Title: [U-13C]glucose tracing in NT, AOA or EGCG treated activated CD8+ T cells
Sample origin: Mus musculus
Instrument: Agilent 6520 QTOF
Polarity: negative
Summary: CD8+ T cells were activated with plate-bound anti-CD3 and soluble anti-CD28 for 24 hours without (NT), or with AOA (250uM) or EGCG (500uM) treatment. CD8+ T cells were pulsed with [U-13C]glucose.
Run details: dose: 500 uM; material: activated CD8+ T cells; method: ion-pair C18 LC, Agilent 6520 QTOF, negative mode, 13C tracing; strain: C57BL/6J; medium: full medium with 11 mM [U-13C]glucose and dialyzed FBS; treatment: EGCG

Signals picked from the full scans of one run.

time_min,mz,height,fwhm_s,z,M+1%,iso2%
6.29,191.994,7.1e4,2,1,5,5
6.29,259.982,2.6e4,2,1,7,7
6.29,406.979,1.3e4,2,1,10,-
6.29,474.966,1.2e4,2,1,16,-
6.29,542.955,9.8e3,2,1,19,13
6.29,610.940,9.7e3,2,1,19,13
6.29,338.990,8.0e3,2,1,8,-
6.29,124.007,1.2e5,2,1,3,4
6.29,271.004,2.0e4,2,1,7,12
6.29,233.096,5.1e3,2,-,-,-
6.30,187.092,3.8e4,2,-,-,-
6.30,181.071,9.9e3,2,1,9,-
6.30,301.084,9.7e3,2,-,-,-
6.32,548.858,5.9e3,3,-,-,-
6.32,616.845,5.5e3,2,-,-,-
6.32,526.875,5.5e3,4,-,-,-
6.32,322.913,1.8e4,6,1,5,-
6.32,458.888,8.7e3,4,-,-,-
6.33,390.901,1.3e4,5,1,7,-
6.33,690.800,4.8e3,3,-,-,-
6.33,668.817,4.7e3,4,-,-,-
6.33,464.854,9.0e3,6,-,-,-
6.33,532.841,7.7e3,6,-,-,-
6.33,254.926,2.4e4,7,1,3,-
6.33,600.829,6.3e3,5,-,-,-
6.35,606.796,7.1e3,6,-,-,-
6.35,231.081,3.7e4,4,1,3,-
6.35,123.048,1.3e4,4,-,-,-
6.35,167.065,1.3e4,4,-,-,-
6.36,299.069,4.7e4,4,1,4,3
6.36,92.034,2.9e4,3,-,-,-
6.36,118.041,1.4e4,3,-,-,-
6.36,396.866,8.9e3,6,-,-,-
6.36,1033.988,7.3e3,10,-,-,-
6.36,61.021,6.8e3,3,-,-,-
6.36,184.072,6.3e3,4,-,-,-
6.36,105.038,5.8e3,4,-,-,-
6.36,185.076,1.0e5,4,-,-,-
6.36,149.055,7.0e3,3,-,-,-
6.36,74.024,5.1e3,4,-,-,-
6.37,374.885,6.3e3,7,-,-,-
6.37,232.944,1.7e4,8,-,-,-
6.37,274.123,8.0e3,2,-,-,-
6.38,680.749,6.4e3,7,-,-,-
6.39,164.957,6.2e4,8,1,2,2
6.39,306.898,1.2e4,7,-,-,-
6.39,448.838,1.0e4,6,-,-,-
6.39,538.808,9.2e3,8,-,-,-
6.39,732.721,5.0e3,6,-,-,-
6.39,352.903,1.0e4,7,-,-,-
6.39,328.880,9.8e3,7,-,-,-
6.39,470.820,9.0e3,6,-,-,-
6.40,710.737,6.2e3,4,-,-,-
6.40,544.774,5.4e3,6,-,-,-
6.40,642.751,1.1e4,5,-,-,-
6.40,784.692,6.0e3,5,-,-,-
6.41,522.792,9.7e3,6,-,-,-
6.41,380.852,4.7e3,5,-,-,-
6.41,284.915,2.5e4,7,-,-,-
6.41,426.856,1.1e4,6,-,-,-
6.41,762.709,1.1e4,4,-,-,-
6.41,266.905,6.9e3,7,-,-,-
6.42,299.069,3.4e4,2,1,3,-
6.42,620.769,1.7e4,4,-,-,-
6.42,800.707,4.6e3,6,-,-,-
6.42,500.810,1.4e4,5,-,-,-
6.42,358.869,1.2e4,5,-,-,-
6.42,658.767,7.3e3,7,-,-,-
6.42,904.653,4.5e3,5,-,-,-
6.43,404.874,9.0e3,5,-,-,-
6.43,549.799,5.6e3,3,-,-,-
6.43,882.669,5.4e3,3,-,-,-
6.43,609.779,5.3e3,4,-,-,-
6.43,669.759,4.7e3,2,1,12,-
6.43,598.787,2.3e4,3,1,5,-
6.43,478.827,1.8e4,4,-,-,-
6.43,718.745,1.6e4,3,1,4,8
6.43,740.728,1.4e4,3,-,-,-
6.43,860.687,7.1e3,3,-,-,-
6.43,221.053,7.5e4,2,-,-,-
6.43,223.050,2.4e4,2,-,-,-
6.43,838.705,1.1e4,2,-,-,-
6.43,587.796,7.2e3,2,-,-,-
6.43,527.817,6.8e3,3,-,-,-
6.43,647.776,6.1e3,3,-,-,-
6.43,707.756,5.9e3,2,-,-,-
6.43,767.736,5.2e3,2,-,-,-
6.43,958.665,5.1e3,2,-,-,-
6.43,220.049,4.6e3,2,-,-,-
6.44,636.785,8.9e3,3,1,11,-
6.44,516.826,7.8e3,3,-,-,-
6.44,827.717,4.7e3,2,-,-,-
6.44,816.723,2.3e4,3,-,-,-
6.44,936.682,1.1e4,3,1,8,-
6.44,756.744,6.9e3,3,-,-,-
6.44,1056.642,6.1e3,3,1,13,-
6.44,876.702,5.2e3,3,-,-,-
6.44,996.662,5.1e3,3,1,16,28
6.45,216.928,8.5e4,4,-,-,-
6.45,292.069,5.1e4,2,1,19,-
